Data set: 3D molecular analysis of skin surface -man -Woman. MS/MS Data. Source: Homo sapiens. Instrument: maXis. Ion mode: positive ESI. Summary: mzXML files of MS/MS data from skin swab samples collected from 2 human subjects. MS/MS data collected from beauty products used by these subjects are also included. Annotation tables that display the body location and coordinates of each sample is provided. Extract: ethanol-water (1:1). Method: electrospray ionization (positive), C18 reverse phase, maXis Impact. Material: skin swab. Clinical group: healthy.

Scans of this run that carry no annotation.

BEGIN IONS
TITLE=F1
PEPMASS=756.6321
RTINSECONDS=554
135.0097 37
159.9678 31
226.9501 63
270.9782 45
426.9027 39
428.3266 34
603.1461 38
619.5249 100
634.8818 44
753.7786 40
END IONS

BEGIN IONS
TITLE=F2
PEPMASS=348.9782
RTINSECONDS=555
76.1020 67
116.1132 51
117.9279 37
129.9932 52
218.1605 45
265.9605 39
346.4260 100
347.0856 28
347.1301 57
347.1724 49
END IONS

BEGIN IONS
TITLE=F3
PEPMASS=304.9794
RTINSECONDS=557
146.1009 75
186.8750 33
236.0183 52
273.2006 52
291.7242 77
302.2422 86
302.2768 84
303.0974 100
303.1461 55
END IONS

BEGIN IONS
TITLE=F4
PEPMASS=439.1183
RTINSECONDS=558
128.9265 61
142.1043 39
243.9349 46
244.0095 48
247.9610 55
354.1576 44
374.7935 51
394.9017 56
436.2078 41
437.2386 100
END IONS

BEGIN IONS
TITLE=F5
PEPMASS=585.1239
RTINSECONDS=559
107.9706 43
226.9468 100
243.9411 37
256.9598 39
314.2329 58
406.9514 42
483.2360 39
550.8796 46
551.3234 39
583.3643 41
END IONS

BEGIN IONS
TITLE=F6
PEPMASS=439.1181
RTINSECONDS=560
216.9187 21
228.1279 23
271.3325 26
315.0063 26
336.4021 32
357.1530 23
385.3116 22
415.7671 38
436.4121 22
437.2383 100
END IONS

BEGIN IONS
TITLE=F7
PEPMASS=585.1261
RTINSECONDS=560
135.0119 72
154.9656 77
245.1147 59
315.0029 100
326.7773 67
401.9251 69
430.9085 59
483.0092 61
583.0764 61
583.3527 91
END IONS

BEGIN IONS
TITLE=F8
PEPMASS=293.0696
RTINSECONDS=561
142.0429 10
158.9668 36
160.1345 100
160.1594 11
161.1371 18
161.1555 10
226.9513 21
250.1505 12
273.2143 12
291.1370 14
END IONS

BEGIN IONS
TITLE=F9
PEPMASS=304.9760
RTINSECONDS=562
129.9864 41
161.1302 33
212.0430 45
240.3031 49
278.2338 40
302.1460 64
303.1069 100
303.1540 59
END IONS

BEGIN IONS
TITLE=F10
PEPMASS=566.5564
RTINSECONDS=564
158.9660 61
226.9549 47
299.0820 18
313.3134 17
362.9235 55
430.9125 100
498.8974 25
522.6245 17
563.4739 25
564.4750 16
END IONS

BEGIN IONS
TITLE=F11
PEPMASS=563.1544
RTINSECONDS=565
90.9786 45
117.0910 24
127.1501 25
197.2278 35
226.9517 100
255.2686 32
313.3107 25
362.9244 61
514.8017 24
561.3791 26
END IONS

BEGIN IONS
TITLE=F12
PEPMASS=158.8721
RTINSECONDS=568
82.9181 77
130.9527 88
133.0769 100
146.0859 94
147.0652 88
END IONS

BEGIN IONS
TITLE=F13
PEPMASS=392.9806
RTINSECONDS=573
97.9777 61
149.0216 78
158.9602 76
255.9376 86
268.9755 65
349.8611 24
387.4090 92
390.2187 100
390.2540 80
391.1785 57
END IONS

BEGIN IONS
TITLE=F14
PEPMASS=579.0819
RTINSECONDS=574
164.9156 98
164.9374 86
200.9569 100
306.9006 78
309.9886 86
310.8459 80
310.9125 76
330.9571 82
376.9515 80
572.7915 94
END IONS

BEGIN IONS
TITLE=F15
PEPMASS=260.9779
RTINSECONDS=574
76.0812 67
144.0451 60
186.0604 52
187.0607 61
202.0870 64
210.8365 71
245.2928 59
259.0512 43
259.0786 100
259.1201 48
END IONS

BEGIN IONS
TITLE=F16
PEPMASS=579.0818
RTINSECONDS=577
136.0059 55
153.8803 59
172.0687 56
226.9570 100
270.9723 75
416.0638 47
442.8762 48
445.9514 55
504.2809 48
515.3165 54
END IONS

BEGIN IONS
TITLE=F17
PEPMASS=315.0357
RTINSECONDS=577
108.0123 75
187.9271 67
212.8669 68
218.0695 61
269.8662 61
272.2153 60
292.2418 67
300.0124 100
313.1339 79
313.2063 70
END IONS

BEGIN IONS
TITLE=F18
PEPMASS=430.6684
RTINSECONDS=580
100.8828 11
101.9269 10
158.9636 19
226.9543 100
261.0827 10
294.9364 26
311.3092 11
361.1099 13
362.9286 32
363.9133 10
END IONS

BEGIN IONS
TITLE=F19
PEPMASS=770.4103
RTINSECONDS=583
226.9529 100
270.9893 16
362.9276 14
430.9149 30
498.9070 22
566.8726 13
634.8787 22
702.8660 18
758.7761 13
768.5880 13
END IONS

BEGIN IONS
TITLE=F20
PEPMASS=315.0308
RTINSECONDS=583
245.2054 44
256.2051 100
272.1071 75
277.2524 41
287.9576 41
303.0810 77
307.8775 81
312.3739 66
313.2138 95
313.2504 53
END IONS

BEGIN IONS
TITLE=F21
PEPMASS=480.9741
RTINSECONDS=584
167.2040 100
173.0808 66
267.0429 67
288.9110 88
344.9948 67
346.9826 75
367.8846 87
427.2039 84
479.2549 66
479.3784 58
END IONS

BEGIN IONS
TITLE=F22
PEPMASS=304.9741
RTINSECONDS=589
116.9403 5
148.8370 19
172.0975 32
173.0858 32
235.0966 21
243.0877 41
255.8101 9
256.9764 32
303.1072 74
303.1398 100
END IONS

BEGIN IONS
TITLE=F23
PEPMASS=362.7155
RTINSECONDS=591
118.1422 10
158.9674 20
159.0256 10
159.9807 12
166.0301 7
226.9518 100
280.9797 8
294.9360 8
361.1471 12
361.1858 24
END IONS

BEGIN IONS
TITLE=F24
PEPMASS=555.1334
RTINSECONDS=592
148.9707 51
216.9219 59
226.9494 64
352.9040 100
407.3545 49
420.9091 60
430.9220 48
431.2774 66
467.1653 59
551.3349 48
END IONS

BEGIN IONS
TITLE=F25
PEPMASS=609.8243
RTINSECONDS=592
135.0043 66
147.0660 50
226.9550 71
270.9780 68
355.0696 89
356.0724 71
357.0576 100
362.9224 50
407.9594 46
474.9390 62
END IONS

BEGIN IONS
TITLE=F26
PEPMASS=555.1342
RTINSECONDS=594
112.9676 53
141.9933 49
239.9858 54
299.3440 46
342.9792 51
351.0161 49
352.8990 100
485.2872 63
552.4894 45
552.6343 66
END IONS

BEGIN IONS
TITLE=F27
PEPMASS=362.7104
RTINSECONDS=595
91.8767 7
158.9666 17
159.9704 7
165.1105 8
226.9529 100
227.9562 12
295.0074 7
360.1421 7
360.2667 8
361.1498 9
END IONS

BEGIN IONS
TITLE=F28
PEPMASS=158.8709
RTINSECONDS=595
118.0706 28
119.9725 20
131.0755 17
146.0864 100
146.1037 26
147.0216 6
157.0490 22
157.1088 27
END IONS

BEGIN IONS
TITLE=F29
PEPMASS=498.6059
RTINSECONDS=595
106.1322 19
158.9668 28
226.9533 95
265.9651 20
362.9249 100
363.9287 22
430.7396 24
430.9111 36
464.2613 18
496.3106 28
END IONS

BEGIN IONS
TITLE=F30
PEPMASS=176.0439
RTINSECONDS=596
92.1153 45
120.0815 26
121.0911 28
130.0341 30
147.1061 28
161.1050 21
174.0810 100
174.1319 40
END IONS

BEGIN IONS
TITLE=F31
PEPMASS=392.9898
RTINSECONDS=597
222.0993 57
226.9514 64
256.9606 59
259.9164 70
265.9637 51
270.9690 54
289.0931 64
390.2536 54
391.1995 100
391.2389 64
END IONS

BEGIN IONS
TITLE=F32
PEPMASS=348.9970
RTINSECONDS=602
204.1773 100
347.1416 74
END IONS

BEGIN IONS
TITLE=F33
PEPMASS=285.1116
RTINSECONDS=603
115.0799 85
117.0954 89
125.1342 73
135.1163 69
145.1216 73
163.1475 65
229.2204 66
262.0612 73
265.2733 100
268.8800 85
END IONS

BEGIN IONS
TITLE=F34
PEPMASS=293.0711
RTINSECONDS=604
112.1106 13
117.0998 11
124.1168 17
140.1098 14
142.1263 13
160.1367 100
161.1375 18
226.9557 24
273.2116 25
291.1449 11
END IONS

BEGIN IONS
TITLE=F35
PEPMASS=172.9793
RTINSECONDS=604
91.9036 90
132.8406 100
146.0943 77
159.0934 65
160.1167 79
162.0489 73
END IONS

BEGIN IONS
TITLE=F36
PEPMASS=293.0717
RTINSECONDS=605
124.8538 15
140.1097 11
141.1126 13
142.1238 13
158.9666 26
159.9957 18
160.1353 100
161.1412 14
273.2082 12
273.2299 14
END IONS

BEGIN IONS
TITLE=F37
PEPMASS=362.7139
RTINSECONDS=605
140.9637 36
158.0258 26
158.9646 85
158.9904 62
226.9518 100
227.8335 10
257.1011 42
361.1229 26
361.1550 37
361.1932 16
END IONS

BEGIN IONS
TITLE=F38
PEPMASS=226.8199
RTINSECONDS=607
80.0139 54
90.9807 47
117.0977 49
118.0212 49
137.9651 52
158.9671 75
183.1002 46
184.9846 100
185.1045 56
225.0040 69
END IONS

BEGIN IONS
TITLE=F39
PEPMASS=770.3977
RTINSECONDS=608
158.9190 64
159.9261 22
226.8871 74
362.8195 100
430.7885 66
431.7966 26
498.7554 62
566.7158 90
634.6775 31
767.3699 31
END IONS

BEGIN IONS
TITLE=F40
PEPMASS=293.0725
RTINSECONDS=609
98.0692 12
129.1105 8
158.9180 15
159.9085 8
160.0891 100
210.1397 8
226.8876 28
273.1361 16
275.1673 9
291.0622 8
END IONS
